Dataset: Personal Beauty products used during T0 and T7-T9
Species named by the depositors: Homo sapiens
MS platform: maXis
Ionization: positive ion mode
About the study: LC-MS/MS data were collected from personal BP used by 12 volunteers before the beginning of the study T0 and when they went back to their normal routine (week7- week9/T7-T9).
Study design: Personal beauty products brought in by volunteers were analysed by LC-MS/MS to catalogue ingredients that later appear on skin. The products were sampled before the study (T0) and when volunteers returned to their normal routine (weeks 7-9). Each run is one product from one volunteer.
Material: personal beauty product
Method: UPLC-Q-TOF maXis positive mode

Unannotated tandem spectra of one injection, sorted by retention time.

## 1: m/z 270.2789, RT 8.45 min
#MZ	rel. int.
270.282	100.0
84.081	23.9
229.209	23.2
95.089	22.5
247.874	18.6
209.853	13.4
228.232	12.7
198.057	10.8

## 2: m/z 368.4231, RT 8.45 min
#MZ	rel. int.
368.427	100.0
252.873	6.9
84.973	5.7
198.864	5.7
200.865	5.6
365.665	5.4
299.065	4.6
365.882	4.5
297.945	3.8
300.349	3.8

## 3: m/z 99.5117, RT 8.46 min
#MZ	rel. int.
99.514	100.0
88.147	43.4

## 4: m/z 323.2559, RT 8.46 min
#MZ	rel. int.
323.252	100.0
199.164	21.3
321.177	19.2
304.827	18.5
164.085	16.1
280.928	13.3
282.279	12.6
304.896	12.6
321.120	11.9
318.929	10.5

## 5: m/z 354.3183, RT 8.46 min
#MZ	rel. int.
313.296	100.0
336.049	98.6
158.964	86.1
211.191	84.7
297.856	79.1
147.083	77.8
225.203	77.8
150.095	70.9
293.899	70.9
324.223	65.3

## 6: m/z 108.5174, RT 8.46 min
#MZ	rel. int.
98.014	100.0
99.511	61.5

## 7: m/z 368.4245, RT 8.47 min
#MZ	rel. int.
368.426	100.0
244.229	4.7
91.056	4.5
366.240	3.9
325.220	3.8
218.091	3.7
184.899	3.5
350.331	3.5
90.973	3.5
329.211	3.5

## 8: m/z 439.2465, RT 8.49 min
#MZ	rel. int.
439.242	100.0
165.052	38.5
146.927	35.3
419.370	29.8
127.117	26.6
288.874	25.4
243.121	24.2
142.954	23.8
204.079	23.4
123.079	22.6

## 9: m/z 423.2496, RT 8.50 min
#MZ	rel. int.
379.211	100.0
377.216	76.2
184.988	69.2
187.005	65.7
359.206	62.8
158.992	61.6
173.008	52.9
395.229	44.8
203.024	44.2
263.136	44.2

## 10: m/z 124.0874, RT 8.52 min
#MZ	rel. int.
124.089	100.0
120.969	8.2

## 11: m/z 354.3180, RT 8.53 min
#MZ	rel. int.
331.299	100.0
158.977	59.0
75.025	43.8
230.155	42.4
313.297	42.4
333.309	41.7
311.219	40.3
344.373	40.3
330.843	39.6
147.079	38.2

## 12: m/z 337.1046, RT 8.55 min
#MZ	rel. int.
337.104	100.0
298.307	93.6
299.309	30.0
335.315	28.9
234.900	24.7
319.286	23.2
322.008	20.9
304.959	19.4
101.060	16.7
335.200	14.8

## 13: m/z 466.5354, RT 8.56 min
#MZ	rel. int.
162.909	100.0
177.108	92.3
218.191	89.7
226.955	75.6
350.859	71.8
464.414	70.5
242.297	67.9
184.888	64.1
329.251	64.1
464.534	64.1

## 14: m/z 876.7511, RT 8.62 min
#MZ	rel. int.
283.263	100.0
876.744	35.0
97.099	17.8
284.268	15.6
140.066	14.8
261.844	14.6
215.099	14.0
561.286	14.0
283.295	13.7
285.256	12.9

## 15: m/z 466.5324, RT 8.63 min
#MZ	rel. int.
466.534	100.0
242.287	25.4
326.309	23.2
414.349	23.2
173.156	20.9
266.208	20.3
268.295	19.9
197.192	19.0
318.681	18.7
406.475	18.0

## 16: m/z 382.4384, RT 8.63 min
#MZ	rel. int.
382.437	100.0
286.826	33.3
252.077	26.5
181.053	24.9
343.352	22.1
376.804	20.1
359.182	18.1
345.011	17.7
219.900	16.5
235.998	13.7

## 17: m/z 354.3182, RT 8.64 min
#MZ	rel. int.
331.305	100.0
354.317	75.2
332.309	51.2
313.295	30.2
350.320	30.2
113.077	28.5
349.323	26.4
333.300	22.7
193.136	22.0
93.036	21.7

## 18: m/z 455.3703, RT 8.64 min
#MZ	rel. int.
455.367	100.0
171.078	34.3
408.349	30.2
287.878	26.5
415.284	25.3
293.024	24.1
279.906	23.3
453.519	22.9
311.286	22.4
216.930	21.2

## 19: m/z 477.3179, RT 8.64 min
#MZ	rel. int.
477.320	100.0
143.107	90.4
365.208	38.2
171.068	30.4
153.058	22.7
105.983	22.0
461.283	21.1
475.355	20.8
93.936	18.3
368.435	17.7

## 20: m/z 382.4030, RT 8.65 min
#MZ	rel. int.
382.407	100.0
294.848	34.9
341.240	34.3
251.298	33.7
231.775	31.4
357.839	30.8
378.268	30.8
369.359	26.6
364.302	23.1
278.823	20.1

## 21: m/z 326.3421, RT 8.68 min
#MZ	rel. int.
261.895	100.0
235.891	62.5
259.872	60.7
244.885	58.9
263.890	57.1
303.710	51.8
251.909	50.0
210.893	49.1
285.273	48.2
186.055	47.3

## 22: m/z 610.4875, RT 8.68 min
#MZ	rel. int.
610.491	100.0
219.122	16.2
218.790	11.7
87.044	11.5
237.123	11.5
394.799	11.0
89.058	10.2
182.898	9.8
277.920	9.3
86.104	9.1

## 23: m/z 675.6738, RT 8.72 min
#MZ	rel. int.
338.335	100.0
321.337	52.3
353.721	50.8
375.046	50.8
499.084	50.8
417.738	48.4
440.423	48.4
97.100	46.9
137.131	46.9
496.848	46.9

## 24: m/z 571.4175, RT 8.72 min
#MZ	rel. int.
571.417	100.0
568.471	3.9
528.146	3.0
528.064	2.9
258.912	2.8
347.779	2.8
431.494	2.6
283.074	2.5
283.178	2.5
345.170	2.5

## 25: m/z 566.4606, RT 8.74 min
#MZ	rel. int.
566.462	100.0
87.047	22.7
563.214	22.4
523.297	22.0
282.998	19.7
315.297	18.8
183.210	18.1
131.070	17.8
513.948	17.4
415.754	17.1

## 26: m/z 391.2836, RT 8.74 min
#MZ	rel. int.
149.022	100.0
235.092	53.2
365.916	52.2
150.025	47.8
278.066	46.9
113.132	44.1
184.882	40.6
109.100	38.7
107.965	36.9
264.068	36.0

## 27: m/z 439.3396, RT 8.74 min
#MZ	rel. int.
439.340	100.0
352.795	29.2
144.993	27.1
187.038	27.1
421.342	26.2
133.085	22.7
185.156	22.7
177.118	21.9
297.228	20.2
325.833	19.7

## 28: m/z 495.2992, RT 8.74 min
#MZ	rel. int.
495.300	100.0
338.002	24.3
90.975	17.7
270.268	17.4
431.738	16.6
82.949	15.0
214.183	14.7
177.116	14.4
207.003	14.2
440.940	14.2

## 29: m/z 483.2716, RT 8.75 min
#MZ	rel. int.
483.273	100.0
184.885	13.4
234.084	12.3
425.724	12.1
300.290	9.9
217.079	9.7
359.284	9.7
381.834	9.7
341.259	9.5
122.960	8.6

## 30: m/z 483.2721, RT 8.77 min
#MZ	rel. int.
483.271	100.0
97.106	32.7
178.067	32.3
101.062	29.5
190.902	28.1
127.153	24.9
87.045	24.4
274.837	24.4
284.816	20.3
322.904	20.3

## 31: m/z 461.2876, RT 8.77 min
#MZ	rel. int.
381.332	100.0
282.275	56.8
125.034	52.3
226.954	50.0
459.397	43.9
398.788	40.2
445.217	40.2
208.912	38.6
303.070	37.9
190.016	36.4

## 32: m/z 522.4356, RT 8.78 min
#MZ	rel. int.
522.437	100.0
87.044	63.5
313.313	38.8
381.326	31.1
133.087	24.7
441.347	22.8
279.155	22.4
465.177	20.8
486.748	20.8
505.514	20.8

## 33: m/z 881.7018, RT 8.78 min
#MZ	rel. int.
881.697	100.0
283.262	63.2
284.263	19.5
878.740	14.8
473.273	12.7
285.287	12.2
221.167	10.2
101.098	9.2
546.626	9.0
401.186	8.6

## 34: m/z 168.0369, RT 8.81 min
#MZ	rel. int.
151.012	100.0
149.023	73.0
166.096	46.1
76.961	32.6

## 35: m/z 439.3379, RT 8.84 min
#MZ	rel. int.
439.338	100.0
184.890	13.0
125.034	7.8
315.300	7.5
390.742	6.9
246.961	6.7
202.893	6.6
210.123	6.2
228.875	6.2
298.786	6.2

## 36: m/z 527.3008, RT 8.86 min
#MZ	rel. int.
527.300	100.0
184.890	26.0
190.903	18.3
335.733	17.1
134.073	15.2
483.399	14.8
471.825	14.5
189.140	13.6
385.342	13.4
506.682	13.4

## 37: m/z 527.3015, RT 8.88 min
#MZ	rel. int.
527.299	100.0
191.898	25.7
188.094	20.2
299.121	20.2
168.040	16.5
226.949	15.7
417.366	15.7
127.158	14.9
425.364	14.9
226.901	14.7

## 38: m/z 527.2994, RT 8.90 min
#MZ	rel. int.
527.296	100.0
190.901	22.7
165.041	18.1
111.120	14.5
480.706	14.3
140.071	13.2
209.913	12.3
148.851	11.9
305.678	11.9
487.780	11.9

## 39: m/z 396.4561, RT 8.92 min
#MZ	rel. int.
396.457	100.0
184.885	2.8
381.387	2.7
226.949	2.6
394.347	2.3
83.921	2.1
315.809	2.0
115.973	1.7
266.913	1.7
82.942	1.7

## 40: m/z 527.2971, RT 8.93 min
#MZ	rel. int.
527.296	100.0
395.318	66.1
165.056	65.4
190.904	56.8
202.045	45.7
171.106	44.4
244.857	44.4
425.216	43.8
395.220	42.0
113.139	40.7

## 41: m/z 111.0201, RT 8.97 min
#MZ	rel. int.
97.011	100.0
88.004	92.4
109.017	91.1
106.011	81.0
98.957	70.9

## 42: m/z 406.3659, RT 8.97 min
#MZ	rel. int.
406.365	100.0
89.058	27.8
152.112	25.6
103.079	23.7
195.089	23.7
364.781	22.6
359.876	21.8
168.036	20.7
384.765	19.9
90.973	18.8

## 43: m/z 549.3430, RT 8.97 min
#MZ	rel. int.
469.385	100.0
470.389	30.4
381.335	19.5
549.348	17.7
471.391	10.1
280.276	9.2
355.804	9.2
546.422	9.1
133.974	8.5
98.983	8.3

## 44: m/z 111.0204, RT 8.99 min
#MZ	rel. int.
91.011	100.0
100.012	72.2
97.009	62.2
99.089	58.9
109.015	51.1
106.028	46.7
107.013	40.0
98.959	20.0

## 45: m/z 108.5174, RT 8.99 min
#MZ	rel. int.
99.513	100.0
98.006	82.7

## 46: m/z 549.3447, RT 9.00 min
#MZ	rel. int.
469.388	100.0
470.392	33.7
471.416	13.6
505.734	13.4
527.129	10.2
546.436	9.5
112.951	9.2
547.469	9.0
89.064	8.9
252.883	8.9

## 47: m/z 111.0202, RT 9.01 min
#MZ	rel. int.
100.014	100.0
109.019	68.2
97.008	56.6
100.954	51.2
89.004	40.3
82.931	27.1
89.038	4.7

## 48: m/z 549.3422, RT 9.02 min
#MZ	rel. int.
469.388	100.0
470.397	50.7
402.736	26.0
124.080	24.7
547.477	23.6
126.077	22.9
527.999	22.2
311.303	20.5
382.743	20.1
528.987	19.4

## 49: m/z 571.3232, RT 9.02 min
#MZ	rel. int.
571.329	100.0
357.166	94.8
142.935	78.1
133.092	69.8
568.880	68.7
95.014	67.7
402.968	67.7
513.687	64.6
346.783	63.5
121.041	61.4

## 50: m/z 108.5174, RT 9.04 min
#MZ	rel. int.
108.516	100.0
99.509	40.8

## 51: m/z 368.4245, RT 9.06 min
#MZ	rel. int.
368.425	100.0
184.888	5.3
261.069	4.4
268.272	4.0
340.796	3.8
366.325	3.7
160.920	3.3
186.020	3.3
190.907	3.1
265.268	2.9

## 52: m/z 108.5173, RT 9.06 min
#MZ	rel. int.
91.965	100.0
106.014	83.1
89.946	62.0
74.936	60.5

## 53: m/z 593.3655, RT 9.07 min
#MZ	rel. int.
513.411	100.0
514.411	54.4
515.414	20.5
327.061	16.1
503.746	15.6
150.100	15.0
370.808	15.0
593.358	14.8
154.057	14.5
492.445	13.7

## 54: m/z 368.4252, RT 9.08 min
#MZ	rel. int.
368.427	100.0
324.893	6.2
142.116	5.5
306.802	5.5
314.870	5.4
123.941	5.3
231.092	5.2
175.011	5.2
351.336	5.2
244.139	5.1

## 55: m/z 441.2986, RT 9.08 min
#MZ	rel. int.
441.304	100.0
210.118	18.2
393.912	15.4
315.146	15.1
438.486	14.6
438.519	14.6
162.911	13.8
426.451	12.6
284.810	12.3
427.211	11.5

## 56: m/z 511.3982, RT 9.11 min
#MZ	rel. int.
511.396	100.0
508.344	12.5
168.924	12.2
372.092	10.8
465.705	10.1
466.821	10.1
471.386	10.1
351.247	9.9
175.954	9.7
495.398	9.6

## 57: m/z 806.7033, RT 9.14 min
#MZ	rel. int.
283.263	100.0
806.706	52.9
573.394	18.0
742.988	17.4
728.574	16.3
723.405	16.1
470.298	15.8
114.090	15.5
354.897	15.3
357.982	15.3

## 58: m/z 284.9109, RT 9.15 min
#MZ	rel. int.
263.889	100.0
279.901	85.3
210.889	63.3
284.915	56.9
202.876	52.3
188.935	50.4
270.759	50.4
261.902	49.5
118.970	47.7
218.917	46.8

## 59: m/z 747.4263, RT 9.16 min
#MZ	rel. int.
747.426	100.0
168.041	43.8
624.721	39.2
582.455	38.6
403.255	38.0
442.290	38.0
389.195	37.4
678.005	37.4
113.134	35.7
744.551	35.7

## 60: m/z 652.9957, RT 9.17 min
#MZ	rel. int.
652.986	100.0
309.283	89.9
283.175	75.3
646.028	73.0
83.084	71.9
500.676	71.9
395.222	68.5
286.281	66.3
109.096	65.2
287.150	65.2
